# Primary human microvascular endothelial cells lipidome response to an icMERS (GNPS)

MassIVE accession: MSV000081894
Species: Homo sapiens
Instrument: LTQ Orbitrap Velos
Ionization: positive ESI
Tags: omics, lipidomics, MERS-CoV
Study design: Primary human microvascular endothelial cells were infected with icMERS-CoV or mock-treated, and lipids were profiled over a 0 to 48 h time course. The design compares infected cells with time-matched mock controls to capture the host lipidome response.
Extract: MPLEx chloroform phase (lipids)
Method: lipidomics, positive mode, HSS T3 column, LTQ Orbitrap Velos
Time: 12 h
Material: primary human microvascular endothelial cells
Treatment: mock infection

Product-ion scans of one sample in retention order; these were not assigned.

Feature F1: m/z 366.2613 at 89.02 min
217.1596	0.17
279.2997	0.09
306.3310	0.24
307.9609	0.11
309.1949	0.58
330.3492	0.17
331.2926	0.22
337.7071	0.09
348.2328	0.40
349.3737	1.00

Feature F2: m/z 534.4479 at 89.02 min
112.0476	0.16
125.0939	0.17
134.0753	0.19
166.2025	0.16
211.8051	0.18
255.9764	0.18
258.8463	0.17
415.8589	0.55
474.8721	1.00
475.8734	0.31

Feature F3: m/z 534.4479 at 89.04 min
415.4311	0.23
433.0890	0.22
449.5436	0.23
474.1299	0.24
475.1150	0.22
475.9693	0.31
476.9492	0.46
516.6759	0.55
517.4208	0.64
518.4196	1.00

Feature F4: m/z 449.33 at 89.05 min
141.1276	0.92
142.1207	0.63
149.1206	0.06
289.1577	0.33
290.1750	1.00
291.2438	0.83
307.3068	0.10
308.2968	0.28
309.2276	0.23
431.5148	0.11

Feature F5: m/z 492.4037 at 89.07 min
270.2264	0.31
307.0927	0.15
402.3190	0.19
407.1098	0.18
433.0334	0.20
434.3640	0.17
447.4637	0.51
474.4485	1.00
475.4078	0.43
476.3550	0.20

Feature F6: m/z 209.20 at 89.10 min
139.1261	0.10
149.0144	1.00
167.1093	0.49
182.1738	0.09
191.0479	0.84

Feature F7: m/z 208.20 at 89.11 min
207.1937	0.01
208.1685	0.26
208.2049	1.00

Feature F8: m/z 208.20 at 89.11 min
108.0884	0.45
136.9855	0.32
149.0317	1.00
150.1930	0.18
167.1058	0.26
183.0194	0.20
191.0156	0.95

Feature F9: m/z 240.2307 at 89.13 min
72.0915	0.20
152.1248	0.18
169.2214	0.25
180.1830	0.59
181.1081	0.86
182.0062	1.00
194.1658	0.51
195.1835	0.20
222.2799	0.50
223.1340	0.49

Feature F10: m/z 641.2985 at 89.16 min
249.2665	0.04
267.2948	0.48
340.0088	0.25
462.6599	0.04
505.7229	0.04
565.7119	0.07
595.9260	0.05
622.7045	0.13
623.7045	0.44
624.4246	1.00

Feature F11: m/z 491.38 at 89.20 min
270.1632	0.24
333.2585	0.16
379.3482	0.62
406.1390	0.17
427.2532	0.19
432.1937	0.15
435.2569	0.51
473.4295	1.00
474.4400	0.55
482.8693	0.29

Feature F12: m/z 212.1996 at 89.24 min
72.0489	1.00
138.1135	0.05
148.1534	0.03
151.1823	0.04
152.1408	0.49
169.1254	0.10
170.1154	0.05
171.1271	0.06
178.0868	0.06
194.2401	0.38

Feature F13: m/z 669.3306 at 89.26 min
277.3234	0.09
284.3389	0.04
295.2422	0.53
311.3812	0.10
340.0194	0.20
435.9940	0.07
552.6495	0.09
650.6857	0.10
652.1979	1.00
653.1401	0.04

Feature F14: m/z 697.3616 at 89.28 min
305.2343	0.16
323.3253	1.00
340.0703	0.39
552.7832	0.09
573.5597	0.06
580.5571	0.13
637.5894	0.12
678.4702	0.08
679.6445	0.36
680.3397	0.55

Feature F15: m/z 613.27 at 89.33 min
264.3202	0.09
283.1823	0.07
340.2105	0.21
357.1988	0.12
358.1708	0.10
525.2497	0.05
553.4762	0.08
555.4434	0.07
594.8196	0.15
596.1571	1.00

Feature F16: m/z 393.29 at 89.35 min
149.0941	0.82
150.0376	0.48
151.0813	0.33
169.2185	0.25
279.2857	0.26
280.1814	0.82
281.1962	1.00
336.0785	0.22
375.3275	0.67
376.3552	0.78

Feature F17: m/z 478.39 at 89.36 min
102.1266	0.07
167.9935	0.15
172.0898	0.03
241.9593	0.03
281.1410	0.03
304.9019	0.22
322.9120	0.19
360.8371	0.26
418.8548	0.06
419.8501	1.00

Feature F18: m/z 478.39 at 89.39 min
329.1619	0.11
379.3338	0.13
417.3188	0.16
419.2058	0.28
420.2018	0.21
433.3773	0.12
443.5226	0.20
460.3672	0.32
461.3359	1.00
470.3694	0.16

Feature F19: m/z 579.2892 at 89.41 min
301.1451	1.00
519.3813	0.01
560.7682	0.01
561.6014	0.02
562.6786	0.06
571.1656	0.02

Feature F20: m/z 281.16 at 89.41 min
94.0040	0.11
149.0224	0.73
150.0261	1.00
151.0272	0.75
156.0309	0.10
182.1699	0.10
191.2322	0.13
226.8483	0.12
253.9377	0.11
281.1608	0.19

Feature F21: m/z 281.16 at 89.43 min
149.0591	0.11
150.0616	0.11
151.1168	0.12
182.1679	0.02
193.1973	0.04
205.2018	0.17
206.0875	0.46
207.0629	1.00
263.2888	0.14
264.1972	0.05

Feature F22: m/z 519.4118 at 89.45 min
164.9358	0.21
199.0915	0.20
309.2792	0.19
361.2654	0.22
434.8993	0.26
462.3140	0.25
492.5281	0.19
501.4396	1.00
502.5449	0.62
510.8800	0.20

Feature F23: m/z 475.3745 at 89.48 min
97.9647	0.11
131.8835	0.12
149.0225	1.00
167.9925	0.25
212.9002	0.10
218.2674	0.12
225.8109	0.11
241.9505	0.12
309.2409	0.20
357.1445	0.13

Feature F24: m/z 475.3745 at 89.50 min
99.1300	0.50
141.1287	0.81
149.1083	0.29
289.1672	0.52
303.1824	0.37
317.2462	0.60
335.2765	0.32
419.3001	1.00
457.5527	0.34
459.3725	0.36

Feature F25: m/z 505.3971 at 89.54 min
191.2026	0.17
392.4229	0.17
401.8447	0.20
405.7455	0.25
417.4858	0.22
420.9893	0.43
447.3051	0.29
487.5292	0.77
488.3924	1.00
497.1379	0.94

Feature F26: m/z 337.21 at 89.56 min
193.0803	0.11
245.2480	0.10
252.1895	0.15
254.1707	0.13
276.2217	0.23
277.2333	0.12
279.1221	0.25
319.3158	1.00
320.2723	0.08
335.2422	0.08

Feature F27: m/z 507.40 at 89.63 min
253.1407	0.52
311.1504	0.32
395.1428	0.29
422.4321	0.38
445.4794	0.41
447.3967	0.34
448.2942	0.46
477.3778	0.46
489.5116	1.00
490.3716	0.84

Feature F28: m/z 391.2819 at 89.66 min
113.0985	0.32
149.0334	1.00
166.9985	0.20
261.0335	0.16
279.1135	0.96

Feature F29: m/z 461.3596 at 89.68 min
85.0838	0.31
99.0561	0.43
113.1256	0.07
141.0992	0.71
149.0359	0.09
155.1282	0.59
289.0688	1.00
303.2104	0.63
307.1511	0.37
321.2730	0.30

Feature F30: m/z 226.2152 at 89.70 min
58.0631	0.19
72.0049	0.43
138.1077	0.11
164.1313	0.12
166.1035	0.63
180.2249	0.88
184.0616	0.16
185.1476	0.13
193.2096	0.12
208.1321	1.00

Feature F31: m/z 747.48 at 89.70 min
133.1241	0.07
184.0725	1.00
185.0758	0.16
187.8600	0.07
216.0982	0.07
426.8512	0.08
441.3654	0.06
469.3230	0.21
476.8573	0.07
747.4847	0.36

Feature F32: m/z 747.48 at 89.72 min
184.0924	0.03
301.1174	0.22
469.3268	1.00
605.6186	0.02
606.6517	0.07
654.3298	0.02
662.7127	0.02
687.5734	0.02
729.5994	0.02
730.5795	0.05

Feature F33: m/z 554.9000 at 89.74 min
270.2585	0.06
271.2568	0.04
298.3716	0.03
354.3737	0.03
469.4369	0.10
470.3788	0.23
496.4226	0.03
536.6130	0.08
537.8320	1.00
538.7186	0.06

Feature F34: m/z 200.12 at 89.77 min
58.0855	0.15
102.9949	0.30
112.1042	0.14
115.1282	0.33
126.1171	0.43
140.1609	0.72
147.1815	0.26
154.0957	0.69
182.2115	0.72
183.0553	1.00

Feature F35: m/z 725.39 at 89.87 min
333.3784	0.24
351.3822	1.00
364.2665	0.37
608.8156	0.56
627.6120	0.28
665.5667	0.21
666.6259	0.67
667.5295	0.19
707.8649	0.34
708.5798	0.40

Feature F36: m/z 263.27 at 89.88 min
90.0517	0.03
132.1376	1.00
217.1451	0.02
245.2225	0.04

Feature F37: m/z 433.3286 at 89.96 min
85.0780	0.45
127.0912	0.86
141.0990	0.92
149.1120	0.19
275.1189	1.00
289.0695	0.98
293.2224	0.33
307.2455	0.29
322.9436	0.08
415.3625	0.09

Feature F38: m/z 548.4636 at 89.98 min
270.2841	0.17
348.6685	0.15
435.3932	0.14
458.8109	0.35
475.8940	0.15
489.2865	0.22
490.2464	0.32
530.4497	0.38
531.4376	1.00
540.9332	0.28

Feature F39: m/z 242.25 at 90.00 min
130.1584	0.14
143.1477	0.74
156.0458	0.14
181.9689	1.00
183.1254	0.30
196.2068	0.45
197.2463	0.13
200.0683	0.19
224.2124	0.12
225.1317	0.16

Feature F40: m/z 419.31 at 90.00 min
108.9672	0.02
113.9601	0.02
119.1080	0.02
134.9404	0.02
149.0225	0.23
188.1817	0.03
206.7955	0.03
335.8293	0.04
348.9249	0.03
360.8365	1.00

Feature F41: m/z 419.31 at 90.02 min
127.1613	1.00
141.1827	0.19
149.0137	0.20
261.1093	0.47
275.1985	0.84
289.1200	0.15
293.1253	0.31
360.8326	0.15
401.4255	0.13
402.2546	0.22
